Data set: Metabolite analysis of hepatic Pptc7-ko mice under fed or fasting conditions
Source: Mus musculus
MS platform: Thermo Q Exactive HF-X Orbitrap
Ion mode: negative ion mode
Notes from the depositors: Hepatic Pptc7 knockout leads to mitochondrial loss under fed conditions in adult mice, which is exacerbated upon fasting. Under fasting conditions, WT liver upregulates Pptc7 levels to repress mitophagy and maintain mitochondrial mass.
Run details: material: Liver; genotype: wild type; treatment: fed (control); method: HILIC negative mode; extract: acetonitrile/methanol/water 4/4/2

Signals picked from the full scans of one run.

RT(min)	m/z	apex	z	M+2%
3.23	458.9837	7.9e5	-	-
3.24	293.0519	1.4e6	-	-
3.24	672.3054	8.3e5	1	-
3.28	140.0346	1.3e6	-	-
3.29	152.0346	1.5e6	-	-
3.29	197.9896	1.0e6	-	-
3.30	281.0361	1.0e6	-	-
3.30	245.0668	1.0e6	-	-
3.30	347.0474	7.1e5	-	-
3.33	110.0239	5.5e6	-	-
3.33	84.9502	3.9e6	-	-
3.33	487.1320	2.4e6	1	-
3.33	200.0561	2.1e6	-	-
3.33	303.0291	1.6e6	1	-
3.33	122.0239	8.1e5	-	-
3.35	279.0391	2.8e6	-	-
3.35	85.0034	2.0e6	-	-
3.35	103.0391	1.5e6	-	-
3.35	333.0941	1.1e6	-	-
3.35	353.0604	8.1e5	-	-
3.36	111.0191	3.6e6	-	-
3.36	88.0111	3.2e6	1	-
3.36	82.0289	1.4e6	-	-
3.36	382.0078	1.1e6	-	-
3.36	509.1141	9.3e5	1	-
3.36	304.0871	8.9e5	-	-
3.36	326.0691	7.9e5	-	-
3.37	462.9558	8.0e5	-	-
3.37	407.0686	6.6e5	-	-
3.38	168.0330	5.4e6	-	-
3.38	245.0777	2.3e6	-	-
3.38	182.9961	7.7e5	-	-
3.40	91.0292	1.2e6	-	-
3.41	122.9749	2.7e6	-	-
3.43	86.9552	1.9e6	-	-
3.43	87.0597	1.2e6	-	-
3.43	253.0928	7.5e5	-	-
3.44	264.0006	7.4e5	-	-
3.45	115.0392	2.0e6	-	-
3.45	91.0292	1.1e6	-	-
3.45	208.0281	9.7e5	-	-
3.46	260.9740	1.8e6	-	-
3.46	179.9967	6.6e5	-	-
3.47	103.0391	2.0e6	-	-
3.49	169.0112	3.2e6	-	-
3.49	117.9278	8.4e5	-	-
3.49	342.9227	8.3e5	-	-
3.49	514.4954	7.7e5	-	-
3.49	624.2837	7.1e5	-	-
3.49	197.0064	6.9e5	-	-
3.51	115.0391	1.8e6	-	-
3.51	91.0292	1.2e6	-	-
3.52	88.0111	2.9e6	-	-
3.52	171.9857	2.3e6	-	-
3.52	119.9752	2.2e6	-	-
3.52	209.0664	7.9e5	-	-
3.52	375.1314	7.2e5	-	-
3.54	85.0034	1.9e6	-	-
3.55	112.0507	2.1e6	-	-
3.56	149.0448	6.7e5	-	-
3.60	91.0292	1.2e6	-	-
3.61	115.0392	2.3e6	-	-
3.61	112.0507	2.0e6	-	-
3.61	631.3499	9.3e5	1	-
3.62	313.9311	1.5e6	-	-
3.62	255.0888	1.3e6	1	-
3.62	168.0152	6.7e5	-	-
3.63	235.9535	3.9e6	-	-
3.66	142.9813	8.7e5	-	-
3.66	125.8993	8.7e5	-	-
3.67	164.0571	9.5e5	-	-
3.68	514.4967	8.6e5	-	-
3.69	135.9702	3.6e6	-	-
3.70	122.9749	2.0e6	-	-
3.70	85.0034	2.0e6	-	-
3.70	91.0292	1.1e6	-	-
3.71	352.8579	1.1e6	1	-
3.71	515.0549	1.1e6	1	-
3.72	222.0262	2.4e6	-	-
3.72	215.0230	6.8e5	-	-
3.73	96.9592	9.6e5	-	-
3.79	91.0292	1.0e6	-	-
3.80	514.4896	8.5e5	-	-
3.81	517.2843	4.0e6	-	-
3.81	85.0033	2.2e6	-	-
3.81	547.2942	1.1e6	1	-
3.85	91.0292	1.2e6	-	-
3.85	116.0245	1.7e6	-	-
3.85	137.0349	1.3e6	-	-
3.85	514.5008	8.5e5	1	-
3.86	666.3184	1.5e6	-	-
3.86	516.8106	1.1e6	-	-
3.86	598.2935	7.7e5	-	-
3.90	210.1033	1.5e6	1	-
3.91	688.3010	2.1e6	1	-
3.91	514.0774	9.8e5	-	-
3.91	518.2871	8.4e5	-	-
3.91	332.0736	6.6e5	-	-
3.92	84.9502	3.9e6	-	-
3.93	142.9978	2.2e6	-	-
3.93	150.9914	8.9e5	-	-
3.95	85.0034	2.3e6	-	-
3.96	117.0449	2.2e6	1	-
3.97	84.9502	3.6e6	-	-
3.97	142.9978	2.6e6	-	-
3.97	91.0292	1.1e6	-	-
3.98	119.9752	2.1e6	-	-
3.99	116.0245	1.7e6	-	-
4.00	407.2806	5.6e6	1	-
4.00	514.5018	7.7e5	-	-
4.00	151.0607	7.7e5	-	-
4.00	514.0806	6.8e5	-	-
4.00	181.0713	6.5e5	-	-
4.01	489.2834	9.2e5	1	-
4.01	654.8098	6.4e5	1	-
4.02	396.8763	7.3e5	-	-
4.03	84.9503	3.8e6	-	-
4.03	125.8994	7.4e5	-	-
4.04	85.0034	2.2e6	-	-
4.07	91.0292	1.1e6	-	-
4.08	85.0034	2.1e6	-	-
4.12	91.0292	1.2e6	-	-
4.12	303.0598	7.2e5	-	-
4.13	325.0417	5.2e6	-	-
4.13	214.0215	4.8e6	-	-
4.13	108.0194	3.4e6	-	-
4.13	152.0227	3.0e6	1	-
4.13	406.9400	6.5e5	-	-
4.14	85.0034	2.2e6	-	-
4.17	495.8278	7.1e5	1	-
4.24	172.0973	4.2e6	-	-
4.28	99.0078	2.3e6	-	-
4.28	140.9076	9.1e5	-	-
4.31	129.0185	3.1e6	-	-
4.32	312.8988	3.6e6	-	-
4.32	534.8200	8.1e5	-	-
4.32	434.8070	7.4e5	-	-
4.33	206.0820	1.9e6	-	-
4.33	91.0292	1.2e6	-	-
4.33	337.2364	9.4e5	-	-
4.34	228.5113	2.0e6	-	-
4.34	512.8386	1.5e6	-	-
4.34	572.8055	1.4e6	1	37
4.34	430.8354	1.2e6	-	-
4.34	479.0100	1.1e6	-	-
4.34	594.7891	9.5e5	-	-
4.34	470.8289	8.8e5	-	-
4.34	514.0630	6.8e5	-	-
4.34	600.2662	6.7e5	-	-
4.34	365.2675	6.5e5	-	-
4.35	513.5294	3.1e6	1	-
4.35	99.0078	2.7e6	-	-
4.35	515.0550	1.4e6	1	-
4.35	154.8760	1.1e6	-	-
4.35	232.6943	9.4e5	-	-
4.36	129.0185	3.3e6	-	-
4.36	305.0232	1.4e6	-	-
4.36	162.9392	1.0e6	-	-
4.36	207.9938	8.0e5	-	-
4.37	85.0034	2.7e6	-	-
4.37	124.0008	2.0e6	-	-
4.37	87.0442	9.6e5	-	-
4.38	131.0342	8.7e5	-	-
4.39	165.0187	8.4e5	-	-
4.40	129.0185	3.6e6	-	-
4.40	229.0073	9.1e5	-	-
4.41	244.8972	5.4e6	-	-
4.41	111.0079	2.5e6	-	-
4.41	599.2627	2.0e6	-	-
4.41	116.0246	1.9e6	-	-
4.41	91.0292	1.2e6	-	-
4.41	374.8399	6.4e5	-	-
4.42	84.9502	3.8e6	-	-
4.42	138.0553	9.9e5	-	-
4.44	78.9179	2.6e6	-	-
4.46	87.0078	2.7e6	-	-
4.49	85.0034	2.0e6	-	-
4.49	91.0292	1.1e6	-	-
4.51	120.9956	6.7e5	-	-
4.53	111.0079	3.1e6	-	-
4.53	124.0008	2.1e6	-	-
4.55	91.0292	1.3e6	-	-
4.58	111.0079	3.3e6	-	-
4.58	514.5069	6.6e5	-	-
4.59	104.0425	1.6e6	-	-
4.60	87.0078	2.5e6	-	-
4.60	85.9986	1.1e6	-	-
4.60	208.0282	6.5e5	-	-
4.61	188.0172	1.3e6	-	-
4.61	514.4956	7.3e5	-	-
4.62	204.0662	1.2e6	-	-
4.62	85.0034	2.4e6	-	-
4.62	277.0052	8.7e5	-	-
4.63	99.0079	4.6e6	-	-
4.63	111.0079	3.9e6	-	-
4.63	185.0427	1.3e6	-	-
4.63	91.0292	9.8e5	-	-
4.66	515.0308	1.7e6	-	-
4.66	155.1245	6.6e5	-	-
4.75	91.0292	1.1e6	-	-
4.75	84.9502	3.8e6	-	-
4.75	252.8843	6.8e5	-	-
4.77	71.0128	3.2e6	-	-
4.77	91.0292	1.2e6	-	-
4.77	80.9639	9.4e5	-	-
4.77	254.8821	6.5e5	-	-
4.78	169.8490	2.5e6	-	-
4.78	78.9642	8.0e5	-	-
4.80	261.8279	7.5e5	-	-
4.81	112.9870	4.3e6	-	-
4.81	163.8959	2.0e6	-	-
4.81	167.8510	2.0e6	-	-
4.81	224.7626	8.9e5	-	-
4.82	254.9333	3.3e6	-	-
4.82	119.9752	1.7e6	-	-
4.83	271.9495	1.2e6	-	-
4.83	80.9288	6.6e5	-	-
4.84	112.9864	4.7e6	-	-
4.85	252.9354	3.6e6	1	-
4.85	248.7681	7.0e5	-	-
4.86	85.0034	2.2e6	-	-
4.87	87.0078	2.3e6	-	-
4.87	165.8938	2.1e6	-	-
4.87	116.0245	1.5e6	-	-
4.87	171.8471	8.5e5	-	-
4.89	80.8687	2.3e6	-	-
4.89	78.8725	2.1e6	-	-
4.89	80.9624	1.3e6	-	-
4.89	78.9627	1.2e6	-	-
4.90	284.9742	7.9e5	-	-
4.91	135.9702	2.8e6	-	-
4.91	222.7646	1.1e6	-	-
4.93	188.9856	6.8e5	-	-
4.94	91.0292	1.2e6	-	-
4.95	124.0008	1.9e6	-	-
4.95	116.0246	1.7e6	-	-
4.95	94.0289	6.6e5	-	-
4.96	112.9869	5.4e6	-	-
4.97	365.0362	7.7e5	-	-
4.98	255.0121	8.4e5	-	-
5.01	135.9702	3.0e6	-	-
5.01	347.0258	2.6e6	-	-
5.01	145.0135	2.3e6	-	-
5.01	116.0245	1.7e6	-	-
5.01	83.0129	1.2e6	-	-
5.01	312.1125	4.4e6	-	-
5.01	295.0671	1.4e6	-	-
5.02	233.0302	4.6e6	-	-
5.02	85.0285	1.5e6	-	-
5.02	91.0292	1.2e6	-	-
5.02	101.0235	1.1e6	-	-
5.03	71.0129	3.9e6	1	-
5.03	208.0646	3.2e6	1	-
5.03	767.3838	6.5e5	-	-
5.05	112.9869	5.6e6	1	-
5.06	328.9639	1.4e6	-	-
5.06	174.0118	8.6e5	-	-
5.08	277.0567	6.7e5	-	-
5.10	112.9871	5.4e6	1	-
5.11	116.0246	1.8e6	-	-
5.15	137.9858	1.3e6	-	-
5.19	91.0292	1.2e6	-	-
5.25	84.9502	3.8e6	-	-
5.27	91.0292	1.2e6	-	-
5.28	112.9847	5.1e6	-	-
5.28	85.0034	2.2e6	-	-
5.30	199.0376	8.8e5	-	-
5.30	337.0780	8.2e5	-	-
5.31	226.0566	2.2e6	1	-
5.31	155.9462	1.2e6	-	-
5.32	112.9870	4.4e6	-	-
5.33	301.0054	3.6e6	-	-
5.33	206.0667	2.9e6	1	-
5.33	119.9752	1.8e6	-	-
5.33	91.0292	1.1e6	-	-
5.33	156.9435	7.2e5	-	-
5.34	116.0246	1.8e6	-	-
5.35	174.9612	6.4e5	-	-
5.36	106.9799	7.2e5	-	-
5.37	168.0131	2.6e6	-	-
5.46	165.8786	7.6e5	-	-
5.51	112.9870	3.8e6	1	-
5.51	87.0078	2.0e6	-	-
5.52	124.0008	1.8e6	-	-
5.53	85.0034	2.1e6	-	-
5.54	514.4878	6.9e5	-	-
5.55	192.0661	8.1e5	-	-
5.55	85.0034	2.1e6	-	-
5.56	91.0292	1.2e6	-	-
5.57	84.9502	4.0e6	-	-
5.57	71.0128	2.7e6	-	-
5.57	514.0705	8.7e5	1	-
5.58	178.0504	3.0e6	1	-
5.58	370.9234	7.4e5	-	-
5.59	514.5063	6.6e5	-	-
5.61	119.9752	1.9e6	-	-
5.64	93.0085	1.4e6	-	-
5.65	116.0245	2.0e6	-	-
5.65	91.0292	1.3e6	-	-
5.67	85.0034	2.2e6	-	-
5.68	84.9502	3.7e6	-	-
5.70	514.0627	7.9e5	-	-
5.71	71.0128	2.5e6	-	-
5.71	514.5006	1.0e6	-	-
5.71	243.8992	7.8e5	-	-
5.73	91.0292	1.2e6	-	-
5.75	124.0008	1.9e6	-	-
5.76	85.0034	2.1e6	-	-
5.79	84.9502	3.9e6	-	-
5.79	85.0034	2.2e6	-	-
5.80	124.0007	1.9e6	-	-
5.80	91.0292	1.2e6	-	-
5.80	87.0078	1.9e6	-	-
5.82	215.0229	1.3e6	-	-
5.82	514.5011	1.1e6	1	-
5.83	111.0078	3.7e6	-	-
5.86	177.0398	1.9e6	1	-
5.86	514.0804	8.4e5	-	-
5.88	116.0245	2.1e6	-	-
5.89	162.9817	2.3e6	-	-
5.89	85.0034	2.1e6	-	-
5.90	84.9502	3.9e6	-	-
5.90	99.0078	4.3e6	-	-
5.94	770.1989	8.5e5	-	-
5.95	514.0731	1.3e6	1	-
5.95	516.0366	6.4e5	-	-
5.96	71.0128	2.4e6	-	-
5.96	87.0078	1.7e6	-	-
5.96	514.5078	7.9e5	-	-
5.98	111.0078	3.3e6	-	-
5.98	119.9752	1.7e6	-	-
6.00	514.4853	7.6e5	-	-
6.00	511.4378	7.0e5	-	-
6.01	84.9502	3.4e6	-	-
6.04	746.5150	1.0e6	1	-
6.05	723.4793	1.3e6	-	-
6.05	598.2941	1.2e6	-	-
6.08	513.5306	3.5e6	1	-
6.08	515.0520	2.2e6	1	-
6.10	103.0391	2.9e6	-	-
6.11	111.0078	3.5e6	-	-
6.11	85.0034	2.2e6	-	-
6.12	612.2604	1.2e6	1	-
6.14	191.0192	2.0e6	-	-
6.15	599.2619	1.4e6	-	-
6.15	678.2922	1.4e6	-	-
6.15	723.9807	1.3e6	-	-
6.15	514.0613	1.1e6	-	-
6.15	722.5148	1.0e6	-	-
6.15	151.0254	7.5e5	-	-
6.16	84.9502	4.2e6	-	-
6.16	111.0079	3.5e6	-	-
6.16	83.0241	7.7e5	-	-
6.17	514.0807	1.1e6	-	-
6.19	84.9502	4.1e6	-	-
6.23	158.0815	1.9e6	-	-
6.23	123.9012	1.6e6	-	-
6.24	116.0245	1.9e6	-	-
6.25	85.0034	2.4e6	-	-
6.27	515.0295	1.6e6	-	-
6.29	514.0628	1.1e6	-	-
6.31	99.0078	3.9e6	-	-
6.31	116.9336	2.1e6	-	-
6.32	119.9752	1.5e6	-	-
6.33	514.0728	1.6e6	1	-
6.33	518.2869	1.4e6	-	-
6.33	91.0292	1.4e6	-	-
6.33	786.5090	1.1e6	-	-
6.33	379.2525	7.0e5	-	-
6.34	514.4869	1.1e6	-	-
6.36	84.9502	3.9e6	-	-
6.36	99.0078	3.9e6	-	-
6.36	116.9276	3.7e6	-	-
6.36	103.0391	2.1e6	-	-
6.37	111.0078	3.3e6	-	-
6.37	192.0695	3.0e6	-	-
6.38	91.0292	1.2e6	-	-
6.39	135.9702	4.2e6	-	-
6.40	190.0538	2.2e6	1	-
6.40	125.8993	7.8e5	-	-
6.44	792.5492	1.4e6	-	-
6.44	514.5067	1.4e6	-	-
6.45	99.0078	3.6e6	-	-
6.45	116.9276	3.6e6	-	-
6.45	91.0292	1.3e6	-	-
6.47	119.9752	1.7e6	-	-
6.47	88.0394	6.6e5	-	-
6.48	111.0078	3.2e6	-	-
6.49	84.9502	3.9e6	-	-
6.49	85.0034	2.4e6	-	-
6.49	137.9857	1.1e6	-	-
6.50	848.5414	9.0e5	-	-
6.51	760.4931	3.8e6	-	-
6.51	514.4972	1.6e6	-	-
6.51	485.2835	1.5e6	1	-
6.51	91.0292	1.3e6	-	-
6.51	954.5346	9.0e5	-	-
6.51	724.9876	8.3e5	-	-
6.51	936.4746	7.9e5	1	34
6.52	84.9502	4.4e6	-	-
